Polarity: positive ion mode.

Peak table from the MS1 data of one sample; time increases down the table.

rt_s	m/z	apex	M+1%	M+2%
3	115.968	7.1e0	-	-
6	135.949	1.1e1	-	-
7	143.961	2.0e1	-	-
9	100.933	7.1e0	-	-
12	155.004	2.0e1	-	-
12	117.936	2.0e1	-	-
13	186.960	2.2e1	-	-
14	117.940	2.5e1	-	-
14	145.931	2.2e1	-	-
14	163.936	8.1e0	-	-
15	154.997	1.2e1	-	-
15	241.888	1.2e1	-	-
15	258.884	1.1e1	-	-
16	130.969	3.7e1	-	-
17	107.960	1.1e1	-	-
17	102.014	7.1e0	-	-
17	143.958	2.5e1	-	-
17	114.971	1.3e1	-	-
19	118.943	1.4e1	-	-
22	143.957	1.9e1	-	-
23	155.008	1.8e1	-	-
23	130.968	3.5e1	9	-
23	145.930	2.6e1	-	-
24	118.945	2.0e1	-	-
24	135.944	1.0e1	-	-
25	258.889	1.4e1	-	-
26	102.093	2.0e1	-	-
26	117.937	2.3e1	-	-
27	114.981	1.1e1	-	-
29	128.952	3.9e1	-	-
30	142.962	1.4e1	-	-
30	107.948	8.1e0	-	-
31	453.772	7.1e0	-	-
32	130.971	3.4e1	-	-
33	139.966	1.6e1	-	-
33	135.944	1.1e1	-	-
36	117.936	2.4e1	-	-
36	118.943	1.7e1	-	-
38	114.962	1.0e1	-	-
39	118.947	1.4e1	-	-
41	146.169	3.5e1	-	-
42	103.559	9.0e0	-	-
42	170.067	5.1e1	-	-
42	100.026	4.1e1	-	-
42	105.005	3.4e1	-	-
42	232.930	2.8e1	-	-
42	703.797	1.3e1	-	-
43	672.828	4.9e1	-	-
43	131.040	3.2e1	-	-
43	117.949	3.2e1	-	-
43	445.844	2.9e1	-	-
43	152.038	2.5e1	-	-
43	452.903	2.4e1	-	-
43	496.912	2.4e1	-	-
43	185.969	2.2e1	-	-
43	116.990	2.1e1	-	-
43	614.876	2.0e1	-	-
43	151.954	1.8e1	-	-
43	226.911	1.7e1	-	-
43	123.045	4.3e1	-	-
43	256.947	3.9e1	-	-
43	147.056	2.0e1	-	-
43	674.831	2.0e1	-	-
43	711.799	8.4e0	-	-
44	133.002	2.8e1	-	-
44	153.035	1.9e1	-	-
44	267.932	1.6e1	-	-
46	848.641	5.4e1	-	-
46	947.576	4.5e1	-	-
47	1034.522	5.5e1	-	-
47	1106.493	5.2e1	-	-
47	1049.519	3.6e1	-	-
47	1188.465	4.7e1	-	-
47	1304.387	4.5e1	-	-
47	1168.475	4.4e1	-	-
49	196.877	4.6e1	-	-
50	408.802	2.4e1	-	-
51	131.054	2.9e1	-	-
51	321.945	2.5e1	-	-
52	329.003	1.7e1	-	-
52	203.054	4.7e1	-	-
53	202.959	1.4e1	-	-
53	130.966	9.4e0	-	-
54	197.011	5.3e1	-	-
55	265.017	4.6e1	-	-
56	134.047	4.6e1	-	-
56	885.248	5.1e1	-	-
56	161.094	4.6e1	-	-
56	884.253	4.5e1	-	-
56	1227.359	4.2e1	-	-
56	805.190	2.1e1	-	-
57	133.061	5.3e1	-	-
57	326.125	4.8e1	-	-
57	112.051	3.9e1	-	-
57	115.039	3.2e1	-	-
57	294.005	2.2e1	-	-
57	136.063	5.3e1	-	-
57	189.042	1.8e1	-	-
57	104.068	1.1e1	-	-
58	354.112	2.4e1	-	-
